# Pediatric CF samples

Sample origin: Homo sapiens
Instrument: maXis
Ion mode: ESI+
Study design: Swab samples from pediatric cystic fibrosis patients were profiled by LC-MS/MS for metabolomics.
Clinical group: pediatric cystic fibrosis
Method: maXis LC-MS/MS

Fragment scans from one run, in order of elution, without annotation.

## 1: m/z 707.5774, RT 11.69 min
707.5787 100
365.1339 23
311.2892 16
227.2012 12
310.2810 7
309.2769 6
705.5348 5
366.1373 5
704.5492 2
149.1333 2

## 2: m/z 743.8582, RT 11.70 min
309.2784 100
291.2150 60
175.1327 55
737.5013 55
117.0920 49
233.1755 48
157.1239 47
447.2920 45
563.3708 41
679.4618 38

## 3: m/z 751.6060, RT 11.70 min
751.6055 100
749.6152 12
309.2807 11
749.5338 9
310.2758 8
269.2491 7
469.2930 7
311.2971 7
412.3620 6
504.3065 6

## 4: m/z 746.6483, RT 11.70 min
309.2766 100
744.8405 46
310.2804 22
676.5841 15
351.2200 14
447.2935 13
380.2426 13
311.2936 12
409.2628 11
438.7896 10

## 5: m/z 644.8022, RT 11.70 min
233.1744 100
117.0884 96
361.2372 89
157.1209 87
438.2885 72
175.1301 66
447.2940 64
291.2199 63
641.4801 52
115.0745 51

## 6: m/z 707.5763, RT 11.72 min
707.5795 100
365.1372 19
311.2934 10
227.2008 8
366.1372 5
309.2754 4
310.2816 4
312.2953 3
704.5308 3
705.5273 3

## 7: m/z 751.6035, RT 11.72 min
751.6082 100
309.2782 15
310.2812 13
749.6038 8
311.2858 8
747.5833 8
227.1971 8
469.2944 7
471.3075 7
749.5609 7

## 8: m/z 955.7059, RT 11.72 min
175.1330 100
117.0916 70
233.1732 63
157.1221 62
955.6964 39
302.2065 35
349.2527 31
953.6604 28
737.5084 28
299.7270 27

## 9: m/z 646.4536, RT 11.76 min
233.1741 100
447.2875 90
175.1328 66
563.3813 58
389.2521 57
621.4257 56
157.1257 54
622.4199 42
445.2769 40
505.3345 40

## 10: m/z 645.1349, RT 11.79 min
447.2897 100
233.1733 85
389.2457 54
117.0902 52
621.4163 48
175.1315 47
505.3353 46
643.5220 38
467.3016 36
564.3790 32

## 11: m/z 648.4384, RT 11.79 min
648.4359 100
337.1044 69
447.2899 61
563.3748 34
645.4988 31
621.4149 30
233.1740 30
438.2881 29
505.3329 29
186.1233 28

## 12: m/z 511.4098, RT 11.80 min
227.1398 100
511.4093 75
422.4731 39
228.1427 26
240.2672 22
119.0862 5
241.2661 5
275.2741 5
228.1878 4
252.1936 4

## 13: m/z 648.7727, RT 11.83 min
337.1032 100
648.7712 93
505.3373 44
447.2910 39
621.4237 38
389.2463 38
117.0900 33
233.1741 32
563.3761 30
409.2656 24

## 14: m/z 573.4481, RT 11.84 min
227.1988 100
573.4447 84
291.1909 26
233.1143 26
365.1257 13
261.1371 10
261.1176 9
571.4617 9
337.0967 9
287.1670 9

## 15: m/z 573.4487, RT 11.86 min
227.1999 100
573.4457 39
291.1933 25
337.0992 19
233.1104 17
311.2992 16
261.1469 9
571.4580 9
133.0881 8
365.1258 8

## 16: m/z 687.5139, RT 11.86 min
401.2283 100
687.5200 70
685.5002 65
403.2386 60
402.2274 31
277.1353 17
283.2554 15
149.1337 13
683.5665 13
684.5439 13

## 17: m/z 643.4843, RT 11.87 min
233.1739 100
175.1323 78
389.2501 77
505.3324 72
117.0904 62
447.2938 59
563.3788 44
621.4183 35
186.1235 31
157.1200 24

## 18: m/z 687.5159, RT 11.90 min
403.2430 100
687.5153 73
685.4914 65
401.2310 36
402.2336 28
404.2498 19
297.2760 15
375.2140 12
684.5746 12
499.3705 12

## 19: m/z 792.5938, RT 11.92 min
792.5950 100
790.5838 7
310.2746 6
789.5728 6
790.6557 5
184.0707 5
145.0973 5
309.2755 4
175.1371 4
429.2901 4

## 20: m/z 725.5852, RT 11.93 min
725.5840 100
284.2623 21
723.5591 19
283.2623 16
722.6163 11
283.2381 10
680.4523 9
721.5990 9
385.2345 9
264.2689 8

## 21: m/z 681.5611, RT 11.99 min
681.5612 100
365.1335 99
337.1023 34
283.2610 25
679.5422 22
366.1365 20
397.2685 13
398.2712 9
345.2334 8
284.2743 7

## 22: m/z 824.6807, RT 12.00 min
255.2295 100
824.6832 33
821.6331 29
283.2630 26
822.5784 25
297.2807 16
822.6669 15
495.3304 15
256.2320 14
173.1329 13

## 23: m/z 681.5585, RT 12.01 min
365.1356 100
681.5621 93
337.1036 61
679.5432 26
366.1377 22
283.2675 14
338.1066 11
397.2710 10
284.2635 7
395.2496 7

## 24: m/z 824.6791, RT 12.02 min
255.2299 100
822.5712 27
822.6620 25
822.9115 23
283.2564 21
256.2325 17
284.2632 14
821.6758 14
409.7720 14
133.0887 13

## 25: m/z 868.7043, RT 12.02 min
255.2306 100
866.6761 41
868.7022 30
865.6854 20
864.7122 15
864.6210 12
582.4034 10
385.3564 10
315.2858 10
121.1031 9

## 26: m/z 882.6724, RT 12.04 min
882.6625 100
879.6832 30
880.6776 28
747.6025 19
244.1693 13
311.2979 13
878.7326 11
563.3690 11
845.5335 10
580.9724 10

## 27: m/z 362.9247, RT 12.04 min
163.0762 100
105.0334 76
243.1008 29
164.0807 11
159.9708 10
162.9982 10
210.1282 9
90.9976 9
244.1006 9
303.1592 8

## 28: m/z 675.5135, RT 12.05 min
283.2629 100
675.5103 85
365.1342 78
284.2648 27
673.5460 19
337.1091 15
673.4924 14
301.1783 13
389.2279 11
361.2321 10

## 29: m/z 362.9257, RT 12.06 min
163.0748 100
105.0356 59
106.0383 31
243.0983 23
343.1714 21
244.1021 14
77.0373 12

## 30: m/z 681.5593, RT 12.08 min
365.1320 100
681.5616 75
337.1028 49
366.1362 26
679.5317 24
338.1135 14
283.2616 12
401.2281 8
395.2493 8
399.2096 7

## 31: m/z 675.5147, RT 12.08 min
283.2628 100
675.5179 64
365.1376 43
284.2681 28
337.1030 25
673.5082 16
307.2578 11
158.9624 11
361.2344 8
359.2201 7

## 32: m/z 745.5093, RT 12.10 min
745.5101 100
563.3760 56
737.5039 47
233.1734 47
438.2854 44
467.3141 38
505.3399 37
309.2770 37
247.8266 36
621.4187 35

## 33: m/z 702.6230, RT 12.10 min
309.2774 100
311.2955 31
365.1361 19
699.5613 12
310.2779 9
702.6137 8
700.5168 8
203.1765 5
395.3589 4
226.9541 4

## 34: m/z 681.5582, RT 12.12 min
365.1339 100
681.5602 65
337.1037 38
679.5429 20
366.1363 14
397.2700 13
338.1069 9
399.2175 6
395.2545 6
283.2594 6

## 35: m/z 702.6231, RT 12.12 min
309.2791 100
311.2942 32
312.2960 13
310.2815 12
699.5259 8
339.2822 7
380.2484 7
343.2234 6
648.7850 6
401.2327 5

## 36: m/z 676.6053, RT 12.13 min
283.2605 100
365.1340 84
337.1039 42
674.5035 19
284.2665 19
673.5004 15
673.5485 14
227.1936 12
309.2820 12
395.2586 10

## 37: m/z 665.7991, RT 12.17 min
663.5500 100
175.1323 5
365.1352 5
325.1957 5
233.1712 5
621.4294 5
447.2915 4
445.2721 4
505.3332 4
408.2594 4

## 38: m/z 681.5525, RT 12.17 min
365.1331 100
681.5583 77
397.2680 39
337.1039 37
366.1384 21
283.2659 20
679.5349 18
398.2686 12
367.1427 11
327.2292 9

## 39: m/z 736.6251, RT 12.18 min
255.2318 100
736.6249 69
175.1331 66
233.1752 61
117.0932 39
734.6321 28
563.3743 27
115.0765 26
291.2177 21
157.1249 20

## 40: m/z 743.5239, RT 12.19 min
175.1317 100
233.1740 100
117.0904 97
741.5731 81
505.3327 81
186.1224 81
389.2458 72
273.1867 65
563.3733 65
447.2915 62

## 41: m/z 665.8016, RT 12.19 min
663.5516 100
621.4187 7
117.0905 6
365.1339 6
511.4124 5
175.1350 5
563.3717 4
447.3002 4
619.3945 3
429.2761 3

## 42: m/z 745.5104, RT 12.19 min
745.5151 100
447.2928 52
467.3042 48
743.5543 48
233.1743 47
389.2484 47
505.3317 44
737.5023 44
496.3285 41
742.5817 41

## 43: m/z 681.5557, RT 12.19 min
365.1330 100
681.5576 75
337.1023 55
397.2722 43
366.1386 34
679.5624 19
283.2653 18
398.2773 13
338.1009 9
664.6334 7

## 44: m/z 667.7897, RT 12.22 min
665.5664 100
664.5565 97
667.7858 64
448.2973 36
409.2629 31
505.3307 28
365.1331 25
621.4133 24
447.2985 24
389.2474 21

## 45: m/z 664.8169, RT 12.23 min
175.1323 100
447.2922 92
233.1707 83
117.0901 80
115.0748 60
563.3759 55
445.2755 53
389.2534 52
619.4096 46
621.4144 41

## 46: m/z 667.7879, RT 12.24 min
665.5638 100
664.5560 99
667.7850 54
563.3763 29
186.1238 28
365.1377 22
447.2971 20
621.4140 19
389.2472 17
233.1719 16

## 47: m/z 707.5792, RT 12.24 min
365.1346 100
707.5783 60
311.2978 13
397.3770 11
226.9510 9
704.5477 8
361.2411 8
366.1442 7
704.6093 6
310.2833 6

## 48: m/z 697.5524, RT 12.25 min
697.5571 100
695.5379 30
695.5950 20
413.2663 20
694.6104 16
411.2946 16
411.2449 14
387.2560 13
631.4655 13
309.2764 12

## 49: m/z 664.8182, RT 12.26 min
175.1330 100
117.0910 75
233.1738 59
215.1484 51
447.2976 49
389.2469 47
621.4119 46
561.3558 44
186.1234 41
563.3766 36

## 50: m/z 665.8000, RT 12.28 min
663.5526 100
447.2927 16
175.1317 13
505.3317 10
563.3750 9
389.2486 9
157.1207 8
233.1750 8
117.0910 8
621.4133 7

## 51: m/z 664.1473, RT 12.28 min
447.2878 100
505.3362 82
175.1324 71
233.1748 67
563.3745 47
117.0909 46
621.4111 45
496.3295 36
389.2532 33
311.2938 32

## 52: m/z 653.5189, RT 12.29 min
337.1025 100
338.1053 20
653.5248 19
651.5475 10
369.2407 8
87.0443 6
151.1106 6
117.0884 6
370.2639 4
295.1891 4

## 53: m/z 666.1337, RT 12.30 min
663.5508 100
664.5524 48
117.0892 27
447.2864 23
233.1745 23
505.3280 22
621.4152 21
175.1332 18
389.2504 17
563.3741 15

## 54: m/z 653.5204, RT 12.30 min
337.1031 100
369.2405 25
338.1038 17
370.2403 8
309.2788 8
651.5186 8
117.0890 6
303.2305 4
175.1326 4
109.0681 4

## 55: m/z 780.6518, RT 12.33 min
255.2290 100
256.2345 24
780.6519 20
563.3670 9
298.2793 9
257.2357 9
778.6669 8
108.0829 7
283.2627 7
554.3683 7

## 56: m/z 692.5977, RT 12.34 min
255.2315 100
256.2353 30
283.2599 23
689.5236 20
297.2769 20
284.2671 18
667.4524 16
690.5157 12
251.1681 10
228.1680 9

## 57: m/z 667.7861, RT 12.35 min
667.7863 100
665.5594 64
664.5544 63
505.3311 63
447.2873 57
563.3725 54
621.4149 47
389.2498 44
186.1240 33
175.1340 32

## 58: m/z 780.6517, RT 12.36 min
255.2312 100
256.2367 27
780.6530 19
283.2594 18
777.6458 11
117.0924 10
297.0966 10
778.5984 9
279.0905 9
778.6647 9

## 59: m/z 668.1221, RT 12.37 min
668.1241 100
447.2906 56
505.3306 55
389.2501 53
665.5639 42
175.1317 41
563.3782 39
664.5581 35
467.3062 34
621.4199 33

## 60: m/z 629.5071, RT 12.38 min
345.2387 100
283.2617 58
629.5120 51
346.2403 22
319.1844 17
233.0757 16
343.2179 10
317.1642 9
627.4484 9
325.1906 8

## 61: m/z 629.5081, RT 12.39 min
345.2406 100
283.2628 99
629.5118 44
233.0755 20
346.2411 18
317.1701 15
319.1826 15
183.1404 13
343.2184 10
219.0639 8

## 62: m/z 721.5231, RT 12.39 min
721.5213 100
609.3830 24
311.2965 19
497.2722 16
283.2634 14
184.0741 13
479.2566 13
719.5814 12
367.1256 12
667.7949 11

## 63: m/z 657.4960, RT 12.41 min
309.2766 100
655.5300 19
310.2827 12
175.1335 9
655.4844 9
654.5283 9
447.2972 8
621.4105 6
505.3356 6
653.5323 5

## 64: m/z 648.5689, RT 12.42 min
337.1044 100
255.2291 41
256.2314 13
338.1012 12
147.1152 8
157.1010 8
111.0780 8
121.0995 7
233.1732 7
283.2607 7

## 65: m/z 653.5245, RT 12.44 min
337.1036 100
653.5297 35
338.1039 26
369.2353 15
651.5425 12
115.0759 10
370.2398 8
339.1057 7
133.0956 6
343.2249 6

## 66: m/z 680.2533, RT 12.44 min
365.1347 100
337.1046 42
366.1354 21
283.2602 14
338.1098 10
284.2669 6
339.1065 6
678.5700 5
226.9501 5
677.5554 5

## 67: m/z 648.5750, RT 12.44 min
337.1047 100
255.2316 39
283.2624 12
338.1052 9
645.4979 9
621.4267 7
251.1232 7
646.5230 7
149.0958 6
361.2314 6

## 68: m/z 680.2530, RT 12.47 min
365.1349 100
337.1037 44
366.1384 13
338.1054 10
283.2600 9
677.5833 5
678.5521 5
397.2716 4
151.1112 4
217.1557 4

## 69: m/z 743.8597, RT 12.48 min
741.5880 100
175.1339 41
447.2977 33
186.1261 31
233.1760 30
621.4140 24
505.3289 23
737.5053 22
291.2145 21
679.4531 21

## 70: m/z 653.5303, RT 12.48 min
337.1029 100
653.5291 54
338.1064 15
651.5437 12
369.2392 11
255.2501 5
149.0928 5
343.2210 4
311.2002 4
117.0940 4

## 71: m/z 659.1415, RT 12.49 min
309.2771 100
175.1322 46
233.1752 23
311.2925 21
117.0897 21
310.2802 17
621.4271 16
657.5306 15
505.3360 14
656.5272 14

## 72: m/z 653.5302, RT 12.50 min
337.1038 100
653.5316 62
338.1065 16
651.5449 15
369.2442 7
371.2525 7
343.2241 4
195.0998 4
283.2624 4
226.9599 4

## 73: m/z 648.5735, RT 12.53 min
337.1048 100
255.2298 41
256.2339 13
283.2605 7
157.0967 5
221.1489 5
109.0959 5
309.2841 4
183.1052 4
645.5173 4

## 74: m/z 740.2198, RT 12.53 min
255.2276 100
175.1359 91
233.1750 74
621.4105 66
505.3342 57
737.5891 56
738.5871 55
447.2990 51
273.1833 51
397.3867 50

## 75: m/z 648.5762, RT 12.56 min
337.1022 100
255.2303 87
338.1059 18
256.2326 14
319.1873 14
283.2634 10
645.4911 9
117.0916 8
646.5052 8
264.2668 7

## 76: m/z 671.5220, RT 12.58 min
668.1213 100
667.7850 84
668.4531 66
668.7915 34
671.5222 29
387.2539 24
667.4478 11
669.1245 11
388.2521 11
301.1745 9

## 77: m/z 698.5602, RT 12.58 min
698.5563 100
695.5848 32
696.5729 31
253.0676 18
387.2466 18
307.2599 16
631.4650 14
309.2740 13
695.5309 12
385.2335 12

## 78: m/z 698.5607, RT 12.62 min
698.5612 100
695.5791 40
695.5331 25
696.5804 21
413.2963 14
307.2592 13
226.9496 10
311.2834 9
205.1561 8
388.2530 8

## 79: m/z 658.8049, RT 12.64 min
309.2772 100
311.2916 58
175.1334 53
233.1747 51
656.5232 45
117.0904 40
186.1229 36
505.3366 33
655.5173 28
291.2120 27

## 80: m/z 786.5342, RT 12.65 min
124.0861 100
307.2607 35
184.0704 16
782.6438 11
783.5553 10
445.2357 10
783.6451 8
125.0909 8
783.6035 7
125.1084 7

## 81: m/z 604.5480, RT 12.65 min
255.2304 100
256.2333 14
309.2729 14
207.0960 9
305.2422 8
284.2885 8
81.0725 8
263.1720 7
365.1224 7
373.3048 7

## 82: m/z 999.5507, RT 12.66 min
337.1040 100
338.1076 14
685.4334 11

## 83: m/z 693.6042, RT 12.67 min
255.2301 100
283.2595 34
297.2757 19
690.5685 15
667.7828 14
256.2322 11
151.1116 7
298.2820 6
627.4900 6
691.5783 6

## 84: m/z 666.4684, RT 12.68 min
607.3891 100
663.4532 88
551.3272 81
621.4190 71
563.3736 70
608.3956 69
505.3351 65
233.1738 62
664.4598 62
447.2908 60

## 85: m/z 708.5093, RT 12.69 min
365.1324 100
607.3958 79
551.3290 61
663.4525 47
664.4556 40
608.3978 39
495.2619 38
552.3344 33
705.5645 25
366.1390 21

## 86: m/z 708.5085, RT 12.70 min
365.1328 100
607.3862 57
551.3348 47
608.3898 35
495.2677 33
663.4536 28
706.5627 24
664.4545 23
552.3326 20
705.5552 20

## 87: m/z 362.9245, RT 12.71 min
163.0755 100
105.0315 82
164.0774 36
90.9790 32
158.9643 16
165.0774 15
162.0558 13
136.0465 11
271.1829 10
226.9403 10

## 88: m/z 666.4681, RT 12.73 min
607.3888 100
563.3721 78
447.2922 73
621.4164 71
389.2479 70
505.3340 66
233.1742 62
551.3235 58
117.0909 58
175.1320 56

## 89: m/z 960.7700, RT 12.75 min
309.2790 100
960.7686 29
310.2816 21
957.6737 12
365.1336 11
353.2977 8
958.7769 7
123.0437 6
736.5362 6
686.4707 6

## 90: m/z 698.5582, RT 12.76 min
698.5593 100
695.5757 93
307.2627 48
696.5773 46
385.2385 22
389.2295 21
397.2700 21
695.5092 16
110.0941 14
189.1578 14

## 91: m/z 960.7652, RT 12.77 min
309.2769 100
960.7714 26
310.2806 25
605.4338 7
958.6612 7
958.7786 7
957.6833 6
226.9479 5
958.7123 5
229.1960 5

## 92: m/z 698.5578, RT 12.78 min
698.5544 100
695.5726 65
307.2615 51
226.9487 25
389.2248 22
308.2674 19
337.1090 17
207.1298 17
696.5534 17
385.2391 16

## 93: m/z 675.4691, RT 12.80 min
365.1354 100
309.2736 26
337.0990 25
673.5372 19
175.1279 12
663.4455 10
117.0916 9
226.9521 8
607.3814 8
283.2613 8

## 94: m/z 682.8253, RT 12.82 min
365.1362 100
663.4532 93
664.4602 78
607.3903 44
175.1317 42
337.1051 41
366.1348 34
233.1752 27
115.0741 26
447.2924 24

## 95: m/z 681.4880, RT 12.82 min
365.1340 100
663.4523 58
337.1025 38
607.3889 32
664.4542 28
366.1382 18
175.1315 15
608.3845 13
679.5507 12
679.5198 11

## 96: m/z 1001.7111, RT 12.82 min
337.1025 100
338.1100 22
999.7300 21
1001.7098 18
998.7421 14
339.1039 12
999.2351 11
117.0933 11
997.7122 11
157.1262 11

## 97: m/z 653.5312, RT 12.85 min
337.1055 100
653.5330 58
338.1055 22
651.5517 17
307.2627 7
283.2610 6
651.4532 6
317.1648 4
268.2646 3
257.2320 3

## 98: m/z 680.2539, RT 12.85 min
365.1356 100
495.2649 45
337.1038 38
607.3911 37
551.3297 26
366.1390 19
608.3907 16
663.4515 14
664.4530 13
552.3317 13

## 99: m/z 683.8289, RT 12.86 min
175.1313 100
233.1748 92
663.4528 76
117.0904 67
447.2946 66
664.4552 66
679.4572 65
505.3287 51
389.2465 44
563.3787 42

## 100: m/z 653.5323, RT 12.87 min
337.1031 100
653.5339 55
338.1055 13
651.5478 11
651.5134 9
283.2620 7
371.2553 6
343.2219 5
317.1698 4
307.2688 4

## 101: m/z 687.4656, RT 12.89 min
685.4321 100
687.4661 28
447.2888 16
389.2455 14
233.1710 13
175.1324 13
679.4565 12
186.1236 11
438.2800 11
117.0915 11

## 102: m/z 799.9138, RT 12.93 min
175.1317 100
117.0905 91
233.1750 78
505.3411 55
563.3827 43
186.1250 38
737.5031 37
291.2224 37
797.6293 37
447.2922 34

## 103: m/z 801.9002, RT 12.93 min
175.1306 100
117.0912 47
467.3124 42
233.1724 39
505.3316 33
157.1212 33
273.1820 32
115.0731 26
799.6144 25
447.2873 25

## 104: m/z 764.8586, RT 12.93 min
764.8631 100
505.3351 77
447.2905 70
409.2692 66
389.2511 65
737.5004 65
117.0896 62
621.4135 56
438.2808 55
331.2010 52

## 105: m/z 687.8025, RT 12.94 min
685.4331 100
467.3096 49
389.2476 49
409.2635 48
447.2877 48
687.8016 43
117.0883 36
438.2846 35
175.1320 34
496.8272 32

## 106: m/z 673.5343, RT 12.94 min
673.5380 100
361.2363 74
671.5160 54
387.2509 37
359.2189 29
309.2811 28
362.2382 21
345.2418 13
373.2333 13
167.1037 12

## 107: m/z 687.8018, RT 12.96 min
687.7990 100
447.2880 85
685.4340 83
679.4591 83
621.4158 68
186.1217 65
505.3332 59
380.2421 58
438.2841 50
233.1757 49

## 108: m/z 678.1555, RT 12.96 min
365.1334 100
337.1040 49
175.1327 19
366.1362 15
663.4521 13
338.1076 12
607.3904 11
675.5257 9
157.1246 8
115.0745 8

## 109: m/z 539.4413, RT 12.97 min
227.1392 100
539.4471 22
228.1429 21
282.2822 16
277.0598 7
109.1064 6
121.1043 6
107.0852 5
152.0739 5
171.1134 5

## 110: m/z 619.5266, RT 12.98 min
619.5219 100
311.2893 22
226.9470 10
310.2785 8
311.1978 7
617.4235 6
617.5276 5
109.0668 5
110.0674 5
177.1648 5

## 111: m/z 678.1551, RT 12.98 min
365.1346 100
337.1040 56
366.1393 31
338.1089 19
663.4499 17
175.1297 17
233.1764 16
117.0894 10
389.2512 9
607.3901 7

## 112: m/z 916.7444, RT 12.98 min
309.2773 100
310.2822 30
913.6594 14
233.1753 9
305.2395 8
914.6754 7
121.1017 6
914.7280 6
758.0401 6
633.4858 6

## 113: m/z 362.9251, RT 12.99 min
163.0741 100
105.0327 82
90.9767 51
106.0371 29
164.0789 23
226.9471 15
243.0972 14
158.9614 13
165.0767 12
200.1347 8

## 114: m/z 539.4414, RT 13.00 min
227.1393 100
539.4402 66
228.1427 31
105.0678 7
207.1536 7
227.1006 7
159.0796 6
114.1059 6
282.2768 5
536.4746 5

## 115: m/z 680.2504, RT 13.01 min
365.1336 100
337.1048 55
505.3367 26
563.3745 26
366.1403 25
157.1237 21
447.2919 20
621.4189 19
233.1768 15
115.0738 14

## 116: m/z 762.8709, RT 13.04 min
233.1738 100
175.1313 81
117.0908 75
447.2931 73
438.2818 69
505.3321 68
563.3726 68
679.4553 62
621.4152 54
737.5021 52

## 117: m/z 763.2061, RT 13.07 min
117.0899 100
447.2921 89
175.1327 79
233.1746 72
621.4152 68
563.3764 64
505.3361 60
157.1239 59
737.5017 54
679.4589 49

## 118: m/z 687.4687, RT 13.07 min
687.4713 100
447.2912 66
186.1236 53
679.4597 50
233.1743 47
505.3359 41
563.3772 39
621.4172 39
496.3288 38
389.2519 38
